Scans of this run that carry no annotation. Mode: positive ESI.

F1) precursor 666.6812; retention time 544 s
648.6504|100.0; 630.6443|9.5; 369.3513|5.4; 280.2900|8.4; 279.2872|18.8; 278.2838|13.8

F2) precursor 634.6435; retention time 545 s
634.6447|100.0; 616.6326|32.3; 368.3856|10.6; 284.2939|4.3; 266.2832|24.3

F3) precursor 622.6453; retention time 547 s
622.6417|100.0; 620.6127|1.0; 605.6057|1.3; 604.6292|23.4; 371.0519|2.7; 354.3749|3.1; 340.3595|4.5; 300.3272|1.7;
286.3199|1.2; 282.3157|16.4; 268.2983|6.4; 264.2685|2.2

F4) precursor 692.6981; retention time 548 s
692.6960|100.0; 690.4978|1.4; 686.6444|1.2; 686.6186|5.5; 677.4637|0.9; 675.5695|0.9; 674.6785|1.6; 674.6273|2.5;
657.5880|1.5; 657.5625|1.8; 642.9175|1.2; 634.6835|2.4; 634.6288|1.8; 59.0634|15.0

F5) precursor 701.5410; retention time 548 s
701.5439|100.0; 684.5737|1.3; 603.5434|1.8; 603.5173|1.2; 603.5022|4.6; 581.5306|8.7; 333.2076|6.8; 195.0368|1.7;
184.0764|5.6; 120.9705|1.1; 59.0755|0.6

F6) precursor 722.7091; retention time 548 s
722.7065|100.0; 720.4078|1.0; 705.4921|2.4; 704.6855|1.0; 671.5660|1.3; 664.6552|1.5; 646.6389|3.3; 635.6580|1.4;
623.6453|1.5; 607.5630|1.1; 369.3481|12.5; 303.2328|0.7; 264.2728|1.1; 59.0640|12.6

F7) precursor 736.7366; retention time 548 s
719.6107|15.4; 719.5822|27.4; 719.5540|25.1; 719.5203|39.7; 719.4972|19.3; 701.5750|100.0; 701.5424|18.0; 649.6323|11.7;
577.5068|15.4; 449.3048|22.1; 449.2870|11.4; 431.2794|23.7; 179.0024|23.0; 59.0631|17.6

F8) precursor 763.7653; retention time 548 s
664.6579|25.2; 646.6428|100.0; 628.6342|7.5; 278.2831|6.7; 264.2711|12.5; 59.0640|5.3

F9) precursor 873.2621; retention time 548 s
873.2650|100.0; 815.7079|6.3; 815.6733|2.1; 815.6511|1.6; 774.0274|3.1; 686.6265|1.0; 600.5092|1.8; 266.2774|1.8;
195.0377|10.8; 184.0737|5.5; 116.9683|1.6; 59.0626|3.6

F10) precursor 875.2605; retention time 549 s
875.2600|100.0; 839.5256|3.2; 815.0527|9.5; 797.0740|3.9; 797.0242|2.3; 771.1324|2.3; 714.0731|2.2; 621.0554|3.0;
621.0236|10.1; 601.5126|2.7; 575.5074|3.3; 427.0281|2.3; 184.0669|2.4; 59.0635|3.4

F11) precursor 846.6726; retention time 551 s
846.6837|100.0; 788.6086|11.9; 787.5551|1.3; 786.6022|1.7; 661.6057|5.8; 195.0357|31.0; 184.0730|3.2; 116.9681|1.7

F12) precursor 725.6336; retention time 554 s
725.6344|100.0; 723.3154|0.9; 723.2175|0.6; 708.6058|0.7; 708.4968|1.1; 690.6251|0.6; 667.4726|0.6; 666.4799|2.2;
665.6486|1.0; 621.0306|0.9; 542.4891|2.0; 531.2784|1.0; 195.0358|1.7; 59.0638|13.1

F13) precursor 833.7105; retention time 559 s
833.7093|100.0; 816.6318|3.1; 774.5453|5.6; 773.5895|5.0; 650.5948|2.4; 641.6393|3.2; 640.6279|3.0; 602.5161|26.1;
601.5234|4.3; 601.5014|6.0; 574.4847|5.2; 573.4822|3.7; 195.0360|4.5; 184.0757|12.7

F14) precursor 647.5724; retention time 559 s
647.5704|100.0; 645.5864|1.3; 477.4234|1.8; 453.0933|1.2; 371.3051|2.9; 371.2783|1.6; 369.3841|1.7; 369.3525|19.0;
367.3344|2.4; 359.2990|3.9; 291.1258|1.8; 279.2293|6.2; 223.1744|1.3; 147.1207|1.1

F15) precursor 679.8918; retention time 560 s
661.6620|100.0; 644.6349|95.3; 643.6505|12.9; 642.6280|9.7; 641.6239|11.2; 363.3599|5.6; 362.3561|5.2; 361.3518|7.2;
360.3492|5.0; 293.3014|7.7; 292.2984|9.1; 265.2718|9.7; 264.2668|15.9

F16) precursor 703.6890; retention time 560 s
703.6868|100.0; 701.3015|5.3; 686.6902|4.2; 685.5479|4.2; 343.2492|7.1; 334.2007|2.9; 184.0727|58.7

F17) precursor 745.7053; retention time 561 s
745.7040|100.0; 184.0735|1.7; 88.0776|28.6; 70.0660|1.4

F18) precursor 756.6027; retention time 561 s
756.5967|100.0; 696.5801|31.5; 397.2960|2.5; 355.2469|3.5; 337.2394|19.3; 100.1116|2.1

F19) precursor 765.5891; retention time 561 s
765.5908|69.6; 703.5942|13.4; 680.6149|100.0; 580.5324|5.1

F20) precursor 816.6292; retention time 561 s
757.5974|5.8; 756.6016|100.0; 696.5812|25.5; 337.2378|9.0; 184.0726|7.8

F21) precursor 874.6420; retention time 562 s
874.6449|83.9; 680.6149|100.0; 217.0172|50.2

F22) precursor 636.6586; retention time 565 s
636.6567|100.0; 618.6487|26.1; 368.3871|6.9; 286.3087|3.5; 268.2986|18.6

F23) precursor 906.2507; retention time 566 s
906.2534|100.0; 889.2258|1.2; 503.1057|1.5; 429.0868|17.8; 415.0391|1.4; 400.9856|0.7; 355.0678|13.0; 341.0189|4.5;
295.0995|0.8; 281.0507|3.9; 266.9983|0.9; 221.0854|3.5; 207.0314|1.0

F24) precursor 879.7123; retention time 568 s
879.7100|100.0; 819.5381|1.6; 685.5471|34.6; 576.5103|1.5; 317.2100|1.4; 217.0186|1.5; 184.0712|2.5; 59.0627|3.6

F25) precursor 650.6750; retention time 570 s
650.6728|100.0; 632.6589|32.2; 368.3890|4.7; 300.3253|3.1; 296.3289|1.8; 282.3142|15.6; 282.2762|1.3; 268.2988|1.9;
264.2680|3.9

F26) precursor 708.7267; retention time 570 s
708.7274|100.0; 691.6793|1.4; 691.5049|1.4; 673.5872|17.0; 593.5063|5.3; 409.3284|2.1; 401.3399|2.4; 369.3514|30.2;
367.3336|6.0; 313.2674|2.3; 305.2418|3.3; 295.2201|3.3; 59.0628|12.6

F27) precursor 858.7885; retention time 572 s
841.6813|31.6; 613.4865|4.1; 575.5005|23.2; 573.4827|5.2; 549.4833|77.3; 547.4691|100.0; 195.0364|5.7

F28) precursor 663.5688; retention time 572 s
663.5598|73.2; 607.4035|8.2; 607.3760|12.0; 551.3375|6.6; 551.3121|6.3; 495.2540|8.3; 369.3509|100.0; 295.2258|24.2;
277.2138|17.0

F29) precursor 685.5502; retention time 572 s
685.5469|100.0; 683.4258|0.9; 668.6288|0.7; 650.6177|1.5; 650.5880|2.4; 625.3152|0.8; 468.4147|1.8; 440.3773|1.5;
430.1182|0.5; 430.0775|0.7; 386.3479|2.2; 370.3565|4.3; 369.3455|6.0; 317.2040|12.5

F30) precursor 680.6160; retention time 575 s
680.6165|100.0; 663.4468|51.9; 607.3888|15.4; 551.3276|10.6; 495.2625|9.3; 439.1990|2.8; 369.3488|3.8

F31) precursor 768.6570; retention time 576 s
768.6589|100.0; 751.6484|7.9; 751.6230|10.5; 750.7684|3.1; 750.7269|9.3; 750.6896|2.8; 579.5161|2.8; 523.4671|3.0;
495.4295|4.6; 369.3496|3.9; 205.1194|2.8; 191.1080|3.6; 184.0761|5.3; 151.0733|6.6

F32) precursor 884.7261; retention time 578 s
884.7244|100.0; 867.7000|17.5; 611.4550|3.4; 575.4974|70.5; 573.4818|33.1

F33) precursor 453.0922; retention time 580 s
453.0870|27.1; 259.0646|100.0; 217.0174|36.9

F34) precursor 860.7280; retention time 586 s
860.7266|89.8; 843.7056|20.2; 577.5168|8.8; 575.4980|6.5; 551.5026|10.2; 549.4841|100.0

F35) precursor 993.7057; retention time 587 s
976.7648|4.1; 848.6641|9.8; 195.0350|100.0; 116.9658|6.7

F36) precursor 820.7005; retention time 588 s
803.7134|18.0; 803.6635|100.0; 785.6869|17.4; 762.5864|19.9; 743.6202|24.9; 575.4844|21.2; 549.4816|35.6; 548.4645|23.6;
547.4595|29.9; 523.4578|39.7; 522.4547|30.5; 521.4429|38.6; 473.3110|19.4; 59.0635|28.8

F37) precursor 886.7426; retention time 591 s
886.7430|100.0; 869.7144|28.7; 613.4757|5.5; 577.5140|62.3; 575.4995|96.6

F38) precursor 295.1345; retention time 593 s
295.1369|4.1; 237.0824|100.0; 195.0355|95.3; 134.9782|6.4; 116.9683|50.0

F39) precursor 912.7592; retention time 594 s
912.7572|100.0; 899.7019|3.5; 895.7282|23.3; 625.5139|5.8; 613.4771|6.1; 603.5285|46.4; 601.5141|72.4; 599.5002|4.2;
577.5135|7.3

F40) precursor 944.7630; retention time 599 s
944.7617|100.0; 941.7316|1.4; 927.7332|9.4; 649.5141|3.6; 647.4959|12.9; 645.4809|2.0; 625.5148|2.7; 623.4987|16.1;
599.4996|25.7; 597.4828|3.9; 337.2698|3.1; 311.2373|1.2; 269.2255|1.1

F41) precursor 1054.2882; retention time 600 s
1054.2900|100.0; 1037.3197|1.8; 1037.2317|4.0; 849.6634|2.0; 503.1092|2.8; 429.0802|7.3; 415.0323|4.9; 355.0682|16.4;
341.0189|3.8; 295.1007|3.4; 281.0478|7.5; 221.0887|2.1; 221.0780|1.9; 184.0733|9.7

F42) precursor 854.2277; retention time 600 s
854.2341|100.0; 614.8896|6.4; 613.8932|32.2; 612.9006|3.1; 612.8635|2.8; 550.7965|4.2; 550.7583|2.5; 549.7782|55.3;
548.7886|2.4; 548.7589|4.7; 521.4620|2.6

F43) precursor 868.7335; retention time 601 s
868.7282|100.0; 851.7035|12.8; 623.4955|4.9; 601.5121|12.1; 597.4806|6.1; 595.4664|7.5; 575.4942|3.9; 573.4813|4.5;
571.4636|6.1; 569.4520|5.1; 549.4832|18.8; 547.4676|11.0; 523.4670|3.9; 521.4482|6.1

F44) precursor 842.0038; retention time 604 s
824.7876|33.3; 824.7459|34.8; 743.0144|100.0; 742.9852|51.1; 580.5167|38.5; 578.5104|31.2; 553.5156|60.3; 553.4951|47.4;
551.4902|31.7; 547.4770|43.9; 544.5442|57.3; 542.5215|30.8; 250.2502|33.2; 184.0688|30.7

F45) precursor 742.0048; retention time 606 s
742.0041|100.0; 706.6946|1.9; 706.6603|1.7; 659.9266|14.1; 577.8525|29.0; 468.3744|1.4

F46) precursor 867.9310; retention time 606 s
612.8683|19.1; 611.8652|31.2; 594.5200|17.4; 580.5266|83.6; 579.5268|100.0; 578.5479|20.4; 578.5182|20.0; 578.4905|14.3;
577.5179|35.4; 565.8002|26.4; 564.8026|31.7; 564.7781|22.1; 563.7928|47.5; 552.4916|15.3

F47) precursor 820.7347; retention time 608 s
820.7277|59.2; 818.1010|5.3; 803.7075|12.7; 603.5298|44.7; 577.5141|28.4; 575.4979|83.9; 549.4824|90.0; 547.4672|72.3;
523.4684|40.7; 521.4513|100.0; 265.2527|4.6

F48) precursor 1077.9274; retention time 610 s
1077.9174|100.0; 1074.4609|0.7; 1059.9220|10.6; 851.7050|1.3; 841.6499|0.7; 825.6758|1.2; 797.7111|0.6; 797.6743|0.8;
795.6914|1.0; 795.6680|1.4; 709.4671|0.9; 237.0824|2.8; 195.0363|2.0; 184.0730|11.4

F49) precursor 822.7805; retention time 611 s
605.5380|17.5; 577.5074|97.9; 576.5038|73.5; 575.4989|19.4; 551.4914|55.5; 550.4886|46.5; 549.4775|100.0; 548.4724|81.2;
547.4683|25.4; 525.4752|68.9; 524.4724|71.2; 523.4622|80.2; 522.4574|62.4; 521.4534|21.9

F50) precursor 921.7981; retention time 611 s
904.7415|37.6; 650.5228|4.7; 648.4994|37.9; 647.5002|14.1; 624.5015|27.0; 623.4966|12.3; 622.4900|5.5; 600.4993|19.4;
599.5001|8.6; 576.5023|100.0; 575.4998|62.0; 574.4849|4.5; 313.2736|5.4; 311.2368|7.0

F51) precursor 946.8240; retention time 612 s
929.7505|34.4; 673.5120|9.1; 649.5142|24.8; 647.4977|30.9; 625.5143|56.5; 623.4996|8.4; 601.5146|100.0; 599.4974|20.1;
339.2884|9.0; 311.2364|4.9

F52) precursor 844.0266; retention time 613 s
826.6779|29.0; 825.7592|63.2; 825.7112|50.7; 825.6870|56.9; 825.6508|29.0; 786.5858|28.3; 578.5205|42.5; 577.5167|100.0;
551.4993|35.5; 549.4901|49.8; 547.4658|49.3; 544.5434|53.0; 523.4771|34.6; 184.0699|42.8

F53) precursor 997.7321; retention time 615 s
980.7820|6.2; 980.6568|6.5; 938.7454|7.5; 937.7326|37.0; 892.8234|9.7; 877.7463|5.7; 877.7225|5.8; 652.5308|10.9;
650.5212|11.3; 649.5137|10.4; 575.5111|5.6; 195.0362|100.0; 143.1176|6.3; 116.9678|6.6

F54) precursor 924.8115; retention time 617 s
907.7545|100.0; 651.5197|29.6; 650.5190|21.1; 627.5209|54.6; 626.5161|38.4; 625.5052|58.2; 624.5037|32.7; 605.5370|19.1;
603.5222|88.6; 602.5179|81.1; 601.5115|48.4; 577.5029|52.8; 576.5000|54.4; 575.4996|19.7

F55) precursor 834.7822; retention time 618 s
817.7194|7.0; 603.5300|4.5; 589.5153|21.7; 577.5131|12.7; 575.4996|100.0; 563.4998|55.2; 561.4841|93.3; 549.4842|33.1;
547.4681|10.4; 537.4844|89.5; 535.4692|68.6

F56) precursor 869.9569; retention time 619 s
852.8006|54.6; 839.7302|22.2; 839.6984|54.2; 811.6268|48.4; 599.5327|16.7; 598.5953|28.5; 597.4905|24.9; 588.6053|24.8;
588.5788|24.8; 574.5101|24.5; 574.4797|28.5; 573.4710|31.7; 572.5630|100.0; 250.2548|18.6

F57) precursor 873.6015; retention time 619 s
870.9656|9.6; 856.7359|93.6; 838.7291|20.5; 602.5150|47.1; 601.5145|26.4; 600.4995|100.0; 599.4966|80.1; 578.5153|69.2;
577.5130|52.2; 576.4988|99.1; 575.4959|86.2; 574.4848|69.6; 573.4822|53.1; 261.2210|12.0

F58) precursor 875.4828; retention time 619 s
858.7453|64.8; 604.5218|13.8; 603.5192|16.2; 602.5106|68.6; 601.5057|80.0; 600.5021|45.7; 599.5004|11.8; 580.5229|24.4;
579.5197|36.4; 578.5120|86.8; 577.5068|100.0; 576.4994|83.2; 575.4923|53.6; 574.4872|28.5

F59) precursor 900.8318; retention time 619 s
897.8942|8.0; 883.7556|99.0; 865.7469|16.5; 627.5208|20.2; 626.5167|15.6; 605.5350|37.0; 604.5335|34.9; 603.5192|93.6;
602.5157|88.7; 601.5052|100.0; 600.5007|86.7; 599.4968|35.6; 577.5046|16.6; 576.5016|16.2

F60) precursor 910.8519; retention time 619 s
893.7493|47.0; 892.8412|100.0; 651.5311|15.9; 637.5150|14.1; 625.5145|17.5; 623.4968|16.7; 613.5118|18.3; 612.6008|22.8;
611.4954|32.1; 601.5057|13.9; 589.5130|84.2; 577.5107|12.3; 563.4959|22.6; 262.2523|9.7

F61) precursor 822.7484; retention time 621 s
822.7451|48.8; 820.1094|4.6; 805.7215|7.4; 577.5126|85.5; 551.4993|46.5; 549.4821|100.0; 523.4666|90.0; 265.2521|4.1;
239.2370|4.5

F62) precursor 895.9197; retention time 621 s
878.7634|15.5; 827.7339|7.9; 623.5145|7.6; 598.5880|28.6; 580.5135|12.1; 579.5322|13.6; 578.5191|23.2; 578.3724|17.1;
577.5092|100.0; 551.5014|60.4; 549.4816|88.1; 523.4650|79.7; 265.2516|9.0; 239.2416|7.8

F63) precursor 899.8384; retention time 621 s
882.7526|100.0; 864.7443|22.3; 626.5181|52.0; 625.5145|25.6; 604.5328|62.9; 603.5306|41.2; 602.5156|90.7; 601.5133|67.2;
600.5007|96.9; 599.4981|70.5; 578.5181|20.4; 577.5144|12.1; 576.5027|39.5; 575.4986|25.3

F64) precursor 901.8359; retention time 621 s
884.7622|100.0; 628.5251|26.5; 627.5208|28.0; 606.5386|27.4; 605.5364|35.2; 604.5273|76.5; 603.5217|75.0; 602.5137|98.6;
601.5069|87.5; 600.5019|44.8; 597.8604|33.7; 578.5101|20.1; 577.5068|21.8; 59.0633|16.8

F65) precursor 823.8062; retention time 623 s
821.1096|4.6; 806.7257|6.1; 578.5174|79.3; 577.5147|45.3; 552.5029|38.0; 551.4988|20.5; 550.4852|100.0; 549.4828|71.9;
524.4708|85.1; 523.4677|63.1

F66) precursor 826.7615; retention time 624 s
826.7574|100.0; 581.5250|8.6; 580.5205|10.1; 579.5207|6.8; 578.5156|8.4; 553.4981|14.0; 552.4929|20.2; 551.4908|14.1;
550.4868|11.9; 549.4822|6.5; 527.4802|7.8; 526.4778|13.8; 525.4791|10.1; 524.4724|11.3

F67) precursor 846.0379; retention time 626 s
828.8577|22.2; 828.8046|66.3; 601.5168|48.1; 575.5049|56.0; 574.4984|22.9; 573.4776|76.9; 549.5031|28.2; 549.4731|61.5;
548.5701|37.6; 548.4624|31.1; 547.4737|60.0; 546.5637|100.0; 369.3461|27.3; 252.2648|26.7

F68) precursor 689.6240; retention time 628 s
370.3535|100.0; 369.3495|75.3

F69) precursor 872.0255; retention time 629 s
855.7325|30.4; 854.8156|26.6; 854.7195|67.0; 601.4852|31.9; 600.6193|35.0; 599.5026|100.0; 598.4935|25.4; 576.5154|27.2;
576.4933|49.3; 575.4951|91.9; 574.5901|37.4; 574.4933|33.8; 573.4838|39.3; 572.5702|76.0

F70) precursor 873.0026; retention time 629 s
855.7285|30.0; 601.5136|25.1; 599.4993|65.8; 577.5193|17.2; 575.5004|100.0; 573.4822|35.6

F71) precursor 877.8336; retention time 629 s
860.7607|28.6; 842.7466|4.9; 606.5380|8.5; 605.5352|9.1; 604.5253|81.7; 603.5214|92.6; 602.5185|47.8; 601.5126|10.3;
580.5244|59.9; 579.5206|76.9; 578.5123|100.0; 577.5067|90.8; 576.5025|51.1; 575.4982|13.5

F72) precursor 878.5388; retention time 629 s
861.7662|22.2; 606.5417|7.3; 605.5255|58.3; 604.5245|90.1; 603.5209|68.9; 602.5173|25.2; 601.5109|4.1; 581.5248|40.5;
580.5229|70.7; 579.5174|100.0; 578.5112|98.1; 577.5056|69.0; 576.4986|31.2; 575.4995|5.5

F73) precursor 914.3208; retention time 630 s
914.3188|100.0; 613.8851|11.9; 612.8825|26.6; 611.8752|46.1; 610.8700|60.3; 609.8625|55.4; 608.8540|6.9

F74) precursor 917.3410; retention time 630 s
917.3358|80.0; 614.8926|12.2; 613.8868|75.6; 612.8799|100.0; 611.8760|19.8

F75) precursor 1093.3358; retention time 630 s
1093.3257|100.0; 237.0833|18.0; 196.0400|4.0; 195.0359|85.1; 116.9681|4.2

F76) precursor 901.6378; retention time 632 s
884.7683|74.0; 866.7603|16.0; 628.5323|45.4; 627.5300|25.6; 606.5476|11.7; 604.5306|82.1; 603.5281|67.9; 602.5150|100.0;
601.5120|87.2; 600.5023|40.8; 599.4983|26.2; 578.5174|36.1; 577.5148|25.2; 576.5037|11.4

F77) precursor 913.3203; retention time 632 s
913.3141|100.0; 895.8558|8.1; 894.8529|11.2; 613.8878|5.0; 612.8806|10.7; 611.8743|19.6; 610.8706|28.3; 609.8640|33.3;
608.8559|28.3; 607.8520|2.9; 602.5155|3.0; 601.5142|2.8; 592.5329|4.2; 591.5319|5.3

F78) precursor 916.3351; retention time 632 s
916.3313|100.0; 614.8892|3.7; 613.8871|26.0; 612.8821|63.6; 611.8748|69.9; 610.8676|8.0

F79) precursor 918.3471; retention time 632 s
918.3424|85.2; 614.8925|19.5; 613.8867|100.0; 612.8818|19.2

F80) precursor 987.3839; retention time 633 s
987.3734|32.1; 905.7513|100.0

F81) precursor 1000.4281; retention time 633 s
1000.4213|100.0; 919.5872|1.7; 906.7644|6.2; 895.8358|1.7; 894.8342|2.0; 893.7740|2.4; 893.7341|2.0; 806.5608|2.6;
701.6010|1.2; 655.5649|3.0; 653.5204|1.2; 195.0370|1.4; 118.0856|1.8; 100.1138|5.9

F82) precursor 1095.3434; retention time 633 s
1095.3483|100.0; 1029.8423|3.5; 999.7888|6.4; 237.0800|3.5; 196.0368|7.2; 195.0348|78.2; 116.9678|3.3

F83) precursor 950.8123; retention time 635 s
950.8077|100.0; 933.7830|8.0; 653.5453|1.4; 651.5280|9.8; 649.5137|9.4; 629.5459|3.1; 627.5287|2.1; 605.5455|25.8;
603.5292|16.1; 341.3047|1.2; 339.2901|1.0; 311.2350|1.7

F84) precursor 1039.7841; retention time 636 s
1004.7646|4.6; 986.7828|4.0; 986.7435|8.1; 957.7754|8.5; 932.7837|4.3; 881.7521|100.0; 877.7953|10.6; 851.7763|4.1;
605.5361|4.7; 195.0356|56.0

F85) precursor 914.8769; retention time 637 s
897.7868|38.7; 896.8763|23.4; 641.5508|13.0; 634.6407|7.1; 632.6348|5.6; 629.5456|12.7; 627.5319|31.5; 617.5443|72.7;
615.5305|100.0; 603.5344|12.9; 601.5154|61.3; 591.5328|27.3; 589.5134|16.2; 577.5204|6.3

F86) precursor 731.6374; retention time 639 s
731.6436|100.0; 184.0727|5.2; 59.0635|30.4

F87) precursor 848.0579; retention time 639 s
830.7424|28.9; 602.5207|34.7; 601.5086|21.1; 577.5194|36.2; 576.4933|55.1; 575.5254|24.1; 575.4997|100.0; 574.4924|20.6;
574.4758|18.9; 551.4936|21.9; 550.4978|43.2; 550.4764|23.6; 549.4902|55.0; 549.4677|50.0

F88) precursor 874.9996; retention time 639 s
857.7482|15.1; 603.5281|14.3; 601.5152|97.0; 577.5148|83.7; 575.4988|100.0

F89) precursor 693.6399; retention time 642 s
372.3600|42.2; 371.3547|100.0; 370.3534|81.8; 369.3505|25.0

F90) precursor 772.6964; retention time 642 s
772.6924|100.0; 425.3229|4.5; 344.1913|4.0; 343.1945|13.3; 343.1682|4.0; 184.0778|5.8; 184.0659|6.3; 100.1133|25.9

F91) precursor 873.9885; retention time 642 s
856.8702|10.1; 856.7344|40.3; 602.5172|25.3; 601.5098|35.4; 600.4996|64.1; 599.4999|17.9; 591.5267|9.4; 578.5128|15.2;
577.5142|33.6; 576.5035|100.0; 575.5046|83.9; 574.5870|42.4; 574.4878|27.7; 573.4850|12.4

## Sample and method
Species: Homo sapiens
Clinical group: healthy control
Material: fasted plasma
Method: positive mode QTOF
Data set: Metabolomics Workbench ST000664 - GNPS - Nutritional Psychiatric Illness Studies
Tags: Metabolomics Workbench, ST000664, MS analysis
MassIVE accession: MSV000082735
